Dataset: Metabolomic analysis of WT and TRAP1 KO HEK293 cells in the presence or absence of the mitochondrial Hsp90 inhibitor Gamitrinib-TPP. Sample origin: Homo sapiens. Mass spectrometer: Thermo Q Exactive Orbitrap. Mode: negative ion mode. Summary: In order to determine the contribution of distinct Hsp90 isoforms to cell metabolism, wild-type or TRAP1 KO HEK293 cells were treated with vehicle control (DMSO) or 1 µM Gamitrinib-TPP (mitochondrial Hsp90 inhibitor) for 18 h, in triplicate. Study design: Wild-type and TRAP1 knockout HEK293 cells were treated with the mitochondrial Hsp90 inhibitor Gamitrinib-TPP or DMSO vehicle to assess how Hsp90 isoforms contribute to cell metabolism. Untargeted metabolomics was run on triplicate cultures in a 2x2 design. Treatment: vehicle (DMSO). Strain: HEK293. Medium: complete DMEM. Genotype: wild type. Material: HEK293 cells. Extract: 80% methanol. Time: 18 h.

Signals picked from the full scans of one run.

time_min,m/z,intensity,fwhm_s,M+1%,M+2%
12.17,305.023,1.1e5,16,-,-
12.17,263.012,1.0e5,11,-,-
12.17,254.961,7.4e4,20,-,-
12.17,204.971,5.8e4,19,-,-
12.17,233.979,4.8e4,15,-,-
12.17,310.902,4.7e4,5,-,-
12.17,351.070,3.9e4,8,-,-
12.17,164.036,3.9e4,25,-,-
12.17,157.014,3.6e4,24,-,-
12.17,193.036,3.4e4,8,-,-
12.17,130.040,3.4e4,35,-,-
12.19,174.031,3.1e5,10,-,-
12.19,173.958,2.8e5,18,16,-
12.19,174.955,1.8e5,18,-,-
12.19,253.010,1.7e5,9,-,-
12.19,174.028,1.6e5,11,-,-
12.19,157.087,1.3e5,489,-,-
12.19,181.009,9.6e4,23,-,-
12.19,275.125,6.0e4,13,-,-
12.19,335.013,5.4e4,10,-,-
12.19,158.989,4.0e4,37,-,-
12.19,328.984,3.1e4,10,-,-
12.22,135.045,1.4e5,15,-,-
12.22,274.105,9.2e4,15,-,-
12.22,356.995,4.7e4,8,-,-
12.22,234.976,3.6e4,13,-,-
12.22,119.039,3.0e4,27,-,-
12.22,185.118,2.7e4,15,-,-
12.24,348.006,7.3e4,15,-,-
12.24,360.029,6.7e4,8,-,-
12.24,196.073,4.8e4,15,-,-
12.24,190.015,4.8e4,18,-,-
12.24,133.052,3.1e4,11,-,-
12.24,111.031,2.8e4,6,-,-
12.26,256.044,2.9e5,11,-,-
12.26,278.026,2.5e5,9,11,-
12.26,196.023,1.3e5,10,-,-
12.26,294.000,6.7e4,10,-,-
12.26,256.992,6.4e4,28,-,-
12.26,232.000,4.2e4,9,-,-
12.26,157.034,3.9e4,19,-,-
12.26,80.975,2.8e4,22,-,-
12.26,253.982,2.7e4,5,-,-
12.28,371.071,1.1e5,8,-,-
12.28,237.055,7.2e4,11,-,-
12.28,412.074,7.1e4,8,-,-
12.28,315.982,5.0e4,8,-,-
12.28,396.017,5.0e4,6,-,-
12.28,236.992,4.6e4,13,-,-
12.28,325.045,4.6e4,8,-,-
12.28,95.980,2.8e4,15,-,-
12.30,243.042,2.4e5,18,-,-
12.30,418.090,4.1e4,5,-,-
12.30,84.009,3.5e4,37,-,-
12.32,175.038,3.9e5,17,-,-
12.32,156.001,2.9e5,487,-,-
12.32,349.089,2.4e5,10,13,-
12.32,253.050,1.8e5,16,-,-
12.32,179.014,1.2e5,64,-,-
12.32,207.045,1.1e5,15,-,-
12.32,248.984,1.0e5,27,-,-
12.32,140.012,1.0e5,28,-,-
12.32,393.074,7.0e4,10,-,-
12.32,309.988,5.0e4,6,-,-
12.32,476.060,4.2e4,6,-,-
12.32,128.933,4.2e4,42,-,-
12.32,640.081,4.0e4,5,-,-
12.32,185.057,3.9e4,30,-,-
12.32,212.963,3.7e4,15,-,-
12.32,404.025,3.2e4,6,-,-
12.34,346.055,2.3e5,10,-,-
12.34,407.059,1.4e5,9,-,-
12.34,155.071,1.1e5,502,-,-
12.34,82.041,6.4e4,25,-,-
12.34,151.061,5.4e4,46,-,-
12.34,121.039,4.8e4,48,-,-
12.34,136.015,4.4e4,9,-,-
12.34,155.009,3.8e4,157,-,-
12.34,117.039,2.7e4,10,-,-
12.36,385.077,1.9e5,11,-,-
12.36,174.103,1.8e5,7,-,-
12.36,173.982,1.6e5,5,-,-
12.36,210.016,1.3e5,13,-,-
12.36,454.078,1.0e5,17,-,-
12.36,382.042,8.1e4,11,-,-
12.36,144.111,6.5e4,438,-,-
12.36,134.028,5.2e4,18,-,-
12.36,618.100,5.2e4,7,-,-
12.36,260.024,4.5e4,12,-,-
12.36,326.961,4.2e4,20,-,-
12.36,174.008,4.2e4,12,-,-
12.36,163.040,4.2e4,37,-,-
12.36,155.021,3.2e4,20,-,-
12.36,120.032,3.0e4,24,-,-
12.38,131.035,4.3e5,38,-,-
12.38,210.039,1.8e5,8,-,-
12.38,887.119,9.9e4,13,-,-
12.38,313.045,8.5e4,16,-,-
12.38,665.119,6.3e4,12,-,-
12.38,139.040,3.6e4,51,-,-
12.38,137.996,3.4e4,10,-,-
12.38,166.055,3.0e4,14,-,-
12.38,144.042,2.7e4,21,-,-
12.40,676.074,9.9e4,16,-,-
12.40,174.057,7.1e4,16,-,-
12.40,643.138,5.3e4,10,-,-
12.40,179.035,4.7e4,69,-,-
12.42,843.155,2.8e5,10,22,-
12.42,679.175,1.6e5,12,26,-
12.42,247.985,1.2e5,18,-,-
12.42,174.055,9.3e4,16,-,-
12.42,153.056,4.2e4,34,-,-
12.44,654.089,2.9e5,13,20,-
12.44,289.995,2.7e5,12,-,-
12.44,323.029,2.3e5,17,-,-
12.44,259.023,1.6e5,16,-,-
12.44,292.019,7.0e4,13,-,-
12.44,311.977,7.0e4,15,-,-
12.44,448.113,6.1e4,16,-,-
12.44,517.112,4.8e4,16,-,-
12.44,145.026,4.2e4,33,-,-
12.44,221.051,4.1e4,7,-,-
12.44,136.007,3.7e4,39,-,-
12.44,140.994,3.6e4,50,-,-
12.44,145.087,3.6e4,28,-,-
12.44,156.013,3.3e4,24,-,-
12.44,224.059,3.1e4,5,-,-
12.44,233.008,2.9e4,8,-,-
12.46,211.026,4.3e5,13,-,-
12.46,273.038,2.8e5,15,-,-
12.46,865.137,1.9e5,11,25,-
12.46,501.031,8.6e4,10,-,-
12.46,193.015,5.3e4,13,-,-
12.46,291.084,4.0e4,6,-,-
12.46,222.059,3.8e4,16,-,-
12.46,393.095,3.7e4,18,-,-
12.46,70.236,2.9e4,5,-,-
12.48,344.039,3.0e5,10,12,-
12.48,428.027,7.3e4,17,-,-
12.48,403.054,6.9e4,10,-,-
12.48,670.062,3.6e4,8,-,-
12.48,149.061,3.6e4,15,-,-
12.48,100.986,3.2e4,30,-,-
12.48,327.999,3.0e4,15,-,-
12.48,129.970,2.8e4,16,-,-
12.50,637.064,1.4e5,11,-,-
12.50,504.000,1.4e5,12,-,-
12.50,465.029,8.3e4,20,-,-
12.50,391.059,8.0e4,13,-,-
12.50,499.042,7.9e4,13,-,-
12.50,269.996,4.0e4,11,-,-
12.50,518.187,3.4e4,6,-,-
12.50,267.987,3.2e4,9,-,-
12.50,307.997,3.1e4,13,-,-
12.50,248.957,3.0e4,9,-,-
12.50,201.018,2.8e4,10,-,-
12.52,335.158,2.2e5,17,15,-
12.52,380.027,1.7e5,11,-,-
12.52,817.125,9.6e4,11,-,-
12.52,638.133,7.7e4,10,-,-
12.52,337.001,6.4e4,17,-,-
12.52,481.031,6.2e4,13,-,-
12.52,293.136,5.7e4,13,-,-
12.52,459.021,5.3e4,15,-,-
12.52,165.031,3.9e4,80,-,-
12.52,351.016,3.5e4,9,-,-
12.54,233.078,1.5e5,12,-,-
12.54,261.109,1.2e5,12,-,-
12.54,365.983,7.4e4,11,-,-
12.54,154.015,7.4e4,131,-,-
12.54,594.152,5.8e4,7,-,-
12.54,398.956,5.6e4,7,-,-
12.54,186.041,5.2e4,28,-,-
12.56,307.151,3.6e5,15,15,-
12.56,338.989,2.1e5,11,-,-
12.56,260.089,2.1e5,12,-,-
12.56,314.014,1.8e5,22,-,-
12.56,684.061,1.1e5,11,-,-
12.56,839.111,1.1e5,10,32,-
12.56,383.994,8.2e4,10,-,-
12.56,294.084,7.2e4,15,-,-
12.56,508.013,6.9e4,15,-,-
12.56,247.967,6.5e4,7,-,-
12.56,659.046,5.5e4,10,-,-
12.56,142.026,4.8e4,317,-,-
12.56,198.958,4.1e4,12,-,-
12.56,314.003,4.0e4,9,-,-
12.56,183.041,4.0e4,19,-,-
12.56,417.038,3.9e4,6,-,-
12.56,202.036,3.7e4,10,-,-
12.56,201.052,3.7e4,16,-,-
12.56,134.025,2.8e4,63,-,-
12.56,128.041,2.7e4,12,-,-
12.58,228.958,3.1e5,10,-,-
12.58,247.040,2.4e5,11,-,-
12.58,342.956,2.2e5,9,-,-
12.58,95.976,1.6e5,47,-,-
12.58,420.934,1.4e5,7,-,-
12.58,159.030,1.0e5,15,-,-
12.58,402.923,9.9e4,9,-,-
